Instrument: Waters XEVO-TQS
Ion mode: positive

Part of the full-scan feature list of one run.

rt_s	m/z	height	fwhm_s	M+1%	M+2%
315	219.434	9.4e6	29	-	-
321	83.220	1.3e7	20	-	-
321	72.140	1.2e7	10	-	-
321	162.184	1.0e7	27	-	-
321	135.031	1.0e7	18	-	-
321	144.252	1.0e7	59	-	-
321	126.897	9.6e6	24	-	-
321	158.790	9.4e6	31	-	-
321	122.094	8.7e6	20	-	-
323	56.129	1.8e7	22	-	-
323	59.459	1.7e7	10	-	-
323	56.065	1.6e7	12	-	-
323	56.193	1.5e7	10	-	-
323	56.257	1.4e7	12	-	-
323	74.126	1.3e7	12	-	-
323	55.616	1.3e7	10	-	-
323	179.538	1.2e7	16	-	-
323	97.438	1.2e7	10	-	-
323	115.114	1.1e7	367	-	-
323	126.321	1.1e7	39	-	-
323	139.321	1.1e7	24	-	-
323	98.398	1.1e7	12	-	-
323	147.390	1.0e7	14	-	-
323	192.090	1.0e7	51	-	-
323	70.091	9.8e6	14	-	-
323	146.238	9.8e6	14	-	-
323	102.177	9.6e6	29	-	-
323	138.809	9.5e6	12	-	-
323	142.139	9.4e6	39	-	-
323	144.060	9.4e6	75	-	-
323	101.985	9.4e6	67	-	-
323	146.046	9.3e6	43	-	-
323	155.459	9.2e6	16	-	-
323	191.962	9.0e6	31	-	-
323	114.921	8.9e6	41	-	-
323	160.070	8.8e6	37	-	-
325	55.809	1.8e7	12	-	-
325	61.381	1.6e7	10	-	-
325	56.321	1.5e7	10	-	-
325	84.309	1.4e7	14	-	-
325	87.511	1.4e7	20	-	-
325	116.458	1.3e7	12	-	-
325	113.448	1.2e7	33	-	-
325	73.805	1.2e7	61	-	-
325	139.065	1.1e7	253	-	-
325	73.934	1.1e7	18	-	-
325	100.256	1.1e7	22	-	-
325	126.385	1.1e7	16	-	-
325	141.947	1.1e7	80	-	-
325	127.218	1.0e7	53	-	-
325	99.935	1.0e7	55	-	-
325	121.326	1.0e7	14	-	-
325	120.749	1.0e7	16	-	-
325	145.918	9.7e6	67	-	-
325	133.430	9.7e6	8	-	-
325	129.715	9.6e6	33	-	-
325	159.750	9.5e6	22	-	-
325	137.400	9.5e6	10	-	-
325	159.110	9.4e6	37	-	-
325	158.854	8.9e6	14	-	-
325	139.706	8.8e6	47	-	-
325	132.661	8.4e6	22	-	-
325	110.503	8.4e6	14	-	-
325	197.277	7.9e6	31	-	-
327	111.527	1.3e7	12	-	-
327	119.404	1.3e7	12	-	-
327	120.557	1.3e7	12	-	-
327	138.553	1.3e7	35	-	-
327	145.533	1.2e7	12	-	-
327	173.967	1.2e7	45	-	-
327	72.076	1.2e7	12	-	-
327	85.205	1.1e7	41	-	-
327	174.031	1.1e7	29	-	-
327	130.420	1.1e7	16	-	-
327	148.927	1.1e7	37	-	-
327	74.254	1.1e7	12	-	-
327	102.113	1.1e7	20	-	-
327	141.307	1.0e7	29	-	-
327	99.807	1.0e7	35	-	-
327	160.391	1.0e7	27	-	-
327	117.995	9.9e6	108	-	-
327	141.243	9.9e6	57	-	-
327	86.486	9.8e6	53	-	-
327	82.067	9.8e6	22	-	-
327	157.060	9.8e6	33	-	-
327	159.174	9.5e6	41	-	-
327	59.011	9.2e6	10	-	-
327	146.110	9.0e6	20	-	-
327	142.267	8.8e6	24	-	-
329	160.198	1.3e7	73	-	-
329	132.021	9.4e6	22	-	-
329	159.814	9.1e6	16	-	-
329	159.046	8.9e6	29	-	-
335	278.538	1.1e7	10	-	-
335	219.049	8.9e6	12	-	-
335	98.591	6.8e6	8	-	-
342	219.305	1.0e7	55	-	-
344	119.404	1.4e7	12	-	-
344	170.893	1.1e7	63	-	-
344	160.006	1.1e7	45	-	-
344	127.089	1.1e7	47	-	-
344	83.284	1.0e7	8	-	-
344	137.400	1.0e7	8	-	-
344	111.847	9.1e6	35	-	-
344	109.030	8.5e6	27	-	-
346	97.374	2.0e7	14	-	-
346	56.001	2.0e7	18	-	-
346	55.745	1.6e7	12	-	-
346	56.193	1.6e7	12	-	-
346	56.257	1.4e7	12	-	-
346	111.527	1.4e7	39	-	-
346	85.141	1.2e7	59	-	-
346	97.438	1.2e7	10	-	-
346	145.982	1.2e7	33	-	-
346	128.498	1.2e7	10	-	-
346	112.040	1.1e7	141	-	-
346	131.444	1.1e7	10	-	-
346	115.178	1.0e7	65	-	-
346	157.637	1.0e7	145	-	-
346	100.320	1.0e7	43	-	-
346	124.912	1.0e7	35	-	-
346	102.113	9.2e6	14	-	-
346	148.991	9.2e6	24	-	-
346	116.330	9.0e6	8	-	-
346	115.242	9.0e6	27	-	-
346	148.863	8.9e6	18	-	-
346	109.222	8.2e6	24	-	-
348	56.065	1.9e7	14	-	-
348	55.809	1.8e7	12	-	-
348	59.459	1.4e7	10	-	-
348	120.557	1.4e7	12	-	-
348	55.616	1.3e7	10	-	-
348	155.652	1.3e7	133	-	-
348	74.126	1.2e7	10	-	-
348	158.341	1.2e7	202	-	-
348	72.012	1.2e7	14	-	-
348	129.267	1.1e7	116	-	-
348	139.193	1.1e7	22	-	-
348	85.269	1.1e7	63	-	-
348	160.455	1.1e7	10	-	-
348	160.327	1.1e7	41	-	-
348	139.129	1.1e7	169	-	-
348	129.395	1.1e7	35	-	-
348	82.836	1.1e7	14	-	-
348	116.074	1.0e7	16	-	-
348	114.089	1.0e7	35	-	-
348	113.961	1.0e7	41	-	-
348	142.011	1.0e7	143	-	-
348	170.189	9.9e6	35	-	-
348	117.611	9.9e6	14	-	-
348	171.341	9.7e6	35	-	-
348	127.282	9.7e6	16	-	-
348	219.434	9.6e6	22	-	-
348	69.899	9.4e6	10	-	-
348	115.882	9.4e6	18	-	-
348	125.168	9.3e6	53	-	-
348	176.721	9.2e6	59	-	-
348	149.120	9.0e6	20	-	-
348	157.125	8.6e6	27	-	-
348	112.232	8.6e6	24	-	-
348	155.139	8.3e6	29	-	-
348	197.021	8.1e6	31	-	-
350	61.381	1.6e7	12	-	-
350	55.937	1.6e7	16	-	-
350	74.190	1.4e7	59	-	-
350	179.538	1.4e7	14	-	-
350	84.949	1.4e7	104	-	-
350	116.458	1.3e7	10	-	-
350	113.448	1.2e7	8	-	-
350	133.430	1.2e7	10	-	-
350	88.151	1.2e7	35	-	-
350	83.092	1.2e7	63	-	-
350	59.395	1.1e7	10	-	-
350	84.821	1.1e7	49	-	-
350	59.331	1.1e7	10	-	-
350	59.075	1.1e7	10	-	-
350	145.533	1.1e7	12	-	-
350	83.348	1.1e7	10	-	-
350	111.976	1.0e7	80	-	-
350	100.128	1.0e7	75	-	-
350	139.257	1.0e7	16	-	-
350	71.884	9.9e6	10	-	-
350	88.087	9.9e6	31	-	-
350	72.140	9.5e6	16	-	-
350	139.834	9.3e6	43	-	-
350	130.484	9.3e6	29	-	-
350	87.959	8.7e6	18	-	-
350	125.104	8.6e6	31	-	-
350	162.312	8.4e6	16	-	-
352	144.124	9.2e6	24	-	-
352	128.819	9.1e6	27	-	-
352	159.302	8.0e6	29	-	-
356	218.921	9.3e6	33	-	-
356	218.985	8.2e6	10	-	-
356	218.857	7.7e6	8	-	-
356	113.897	7.6e6	10	-	-
358	278.538	1.2e7	10	-	-
358	218.729	6.7e6	10	-	-
360	219.113	9.6e6	10	-	-
360	99.807	8.3e6	8	-	-
360	99.743	6.5e6	10	-	-
366	73.998	1.3e7	57	-	-
366	125.040	9.0e6	29	-	-
368	138.489	2.0e7	12	-	-
368	85.077	1.3e7	20	-	-
368	87.511	1.3e7	12	-	-
368	100.128	1.2e7	31	-	-
368	141.114	1.2e7	147	-	-
368	143.996	1.2e7	118	-	-
368	100.192	1.2e7	241	-	-
368	130.484	1.1e7	10	-	-
368	74.190	1.1e7	14	-	-
368	82.836	1.1e7	55	-	-
368	159.814	1.1e7	39	-	-
368	133.430	1.1e7	12	-	-
368	145.533	1.1e7	18	-	-
368	139.385	1.1e7	31	-	-
368	97.438	1.1e7	8	-	-
368	116.330	1.1e7	20	-	-
368	118.188	1.1e7	18	-	-
368	72.012	1.1e7	10	-	-
368	100.256	1.1e7	53	-	-
368	82.772	1.0e7	35	-	-
368	177.425	1.0e7	63	-	-
368	132.213	1.0e7	49	-	-
368	98.655	9.9e6	80	-	-
368	146.174	9.8e6	12	-	-
368	116.010	9.7e6	20	-	-
368	118.252	9.4e6	16	-	-
368	121.262	9.4e6	47	-	-
368	72.268	9.3e6	10	-	-
368	134.967	9.2e6	20	-	-
368	173.967	8.8e6	33	-	-
368	102.881	8.7e6	22	-	-
368	87.831	8.7e6	31	-	-
368	119.340	8.6e6	14	-	-
370	179.538	1.3e7	10	-	-
370	140.282	1.2e7	159	-	-
370	59.331	1.2e7	8	-	-
370	143.036	1.2e7	143	-	-
370	142.139	1.2e7	31	-	-
370	145.597	1.2e7	12	-	-
370	159.942	1.1e7	31	-	-
370	139.321	1.1e7	47	-	-
370	84.373	1.1e7	12	-	-
370	74.254	1.1e7	31	-	-
370	85.205	1.1e7	120	-	-
370	138.809	1.1e7	51	-	-
370	126.833	1.1e7	12	-	-
370	158.405	1.1e7	14	-	-
370	162.568	1.1e7	186	-	-
370	88.023	1.0e7	47	-	-
370	144.060	9.4e6	14	-	-
370	121.326	9.2e6	31	-	-
370	143.228	9.2e6	35	-	-
370	103.074	9.1e6	63	-	-
370	192.218	9.1e6	37	-	-
370	192.026	8.8e6	29	-	-
370	219.369	8.6e6	37	-	-
372	56.129	1.9e7	18	-	-
372	56.065	1.8e7	12	-	-
372	55.937	1.8e7	20	-	-
372	55.873	1.7e7	14	-	-
372	55.745	1.7e7	12	-	-
372	56.193	1.5e7	12	-	-
372	56.257	1.4e7	10	-	-
372	131.444	1.3e7	14	-	-
372	142.203	1.2e7	61	-	-
372	83.220	1.2e7	35	-	-
372	156.356	1.2e7	385	-	-
372	113.448	1.2e7	20	-	-
372	127.666	1.1e7	153	-	-
372	83.284	1.1e7	14	-	-
372	59.395	1.1e7	8	-	-
372	141.178	1.1e7	49	-	-
372	115.050	1.1e7	82	-	-
372	174.031	1.1e7	29	-	-
372	163.464	1.1e7	10	-	-
372	58.947	1.0e7	8	-	-
372	88.087	1.0e7	14	-	-
372	71.884	9.9e6	18	-	-
372	117.867	9.4e6	35	-	-
372	148.991	9.1e6	24	-	-
372	125.745	9.0e6	24	-	-
372	141.307	9.0e6	18	-	-
372	110.503	9.0e6	24	-	-
372	197.085	8.8e6	55	-	-
372	142.780	8.8e6	20	-	-
374	160.070	1.3e7	82	-	-
374	161.992	1.1e7	51	-	-
374	149.055	1.1e7	22	-	-
374	116.202	9.8e6	39	-	-
374	158.982	9.5e6	55	-	-
374	132.661	9.2e6	61	-	-
382	278.602	1.6e7	61	-	-
382	219.049	8.6e6	37	-	-
382	191.770	7.7e6	8	-	-
388	114.986	1.1e7	57	-	-
388	127.602	9.5e6	47	-	-
388	218.985	9.3e6	53	-	-
391	60.420	1.9e7	12	-	-
391	61.381	1.7e7	12	-	-
391	130.420	1.5e7	37	-	-
391	128.434	1.5e7	18	-	-
391	55.681	1.4e7	12	-	-
391	74.062	1.4e7	12	-	-
391	82.900	1.3e7	20	-	-
391	74.190	1.3e7	39	-	-
391	98.398	1.2e7	20	-	-
391	72.076	1.2e7	29	-	-
391	84.885	1.2e7	194	-	-
391	117.931	1.1e7	53	-	-
391	74.254	1.1e7	14	-	-
391	72.012	1.1e7	20	-	-
391	142.972	1.0e7	63	-	-
391	95.132	1.0e7	20	-	-
391	145.982	1.0e7	22	-	-
391	145.533	1.0e7	8	-	-
391	112.296	1.0e7	29	-	-
391	114.025	1.0e7	100	-	-
391	72.268	9.7e6	10	-	-
391	115.946	9.5e6	33	-	-
391	69.963	9.3e6	8	-	-
391	101.921	9.1e6	20	-	-
391	116.138	9.0e6	71	-	-
391	132.149	8.9e6	29	-	-
391	159.174	8.6e6	41	-	-
391	102.241	8.6e6	41	-	-
391	143.932	8.3e6	24	-	-
391	113.833	8.2e6	22	-	-
391	143.804	8.1e6	22	-	-
393	55.873	1.9e7	14	-	-
393	55.809	1.7e7	10	-	-
393	120.557	1.3e7	14	-	-
393	82.964	1.2e7	90	-	-
393	82.772	1.2e7	18	-	-
393	99.359	1.2e7	16	-	-
393	59.203	1.1e7	10	-	-
393	73.741	1.1e7	37	-	-
393	133.430	1.1e7	10	-	-
393	116.394	1.1e7	8	-	-
393	146.046	1.1e7	16	-	-
393	96.477	1.1e7	39	-	-
393	112.232	1.1e7	45	-	-
393	161.927	1.0e7	43	-	-
393	174.287	1.0e7	53	-	-
393	162.184	1.0e7	59	-	-
393	146.238	1.0e7	29	-	-
393	161.607	1.0e7	14	-	-
393	162.056	9.9e6	43	-	-
393	140.346	9.6e6	41	-	-
393	161.863	9.5e6	24	-	-
393	82.708	9.2e6	18	-	-
393	146.110	9.1e6	24	-	-
393	126.897	9.1e6	49	-	-
393	85.398	8.9e6	8	-	-
393	191.834	8.6e6	37	-	-
395	56.321	1.4e7	8	-	-
395	87.511	1.4e7	10	-	-
395	56.193	1.4e7	14	-	-
395	116.458	1.3e7	33	-	-
395	179.538	1.3e7	12	-	-
395	160.455	1.3e7	10	-	-
395	111.527	1.2e7	31	-	-
395	279.690	1.2e7	90	-	-
395	160.198	1.1e7	155	-	-
395	138.553	1.1e7	10	-	-
395	118.188	1.1e7	41	-	-
395	125.232	1.0e7	20	-	-
395	128.883	1.0e7	106	-	-
395	85.333	1.0e7	14	-	-
395	120.749	1.0e7	27	-	-
395	142.844	9.7e6	108	-	-
395	111.911	9.5e6	31	-	-
395	143.292	9.5e6	41	-	-
395	192.090	9.5e6	53	-	-
395	109.094	9.4e6	45	-	-
395	117.803	9.3e6	16	-	-
395	158.982	9.2e6	18	-	-
395	146.174	9.1e6	37	-	-
395	140.410	8.9e6	12	-	-
395	174.031	8.9e6	22	-	-
395	192.218	8.4e6	18	-	-
397	139.257	1.1e7	14	-	-
397	192.154	1.1e7	175	-	-
397	127.218	1.1e7	67	-	-
397	174.223	9.4e6	29	-	-
397	174.095	8.8e6	37	-	-
399	160.006	9.5e6	24	-	-
401	131.893	8.6e6	10	-	-
403	218.857	8.3e6	8	-	-
405	219.177	1.3e7	147	-	-
405	196.957	7.0e6	10	-	-
407	219.113	9.0e6	10	-	-
407	197.021	7.5e6	10	-	-
411	159.046	1.2e7	63	-	-
413	60.484	2.0e7	16	-	-
413	56.257	1.6e7	12	-	-
413	74.126	1.5e7	22	-	-
413	85.269	1.3e7	124	-	-
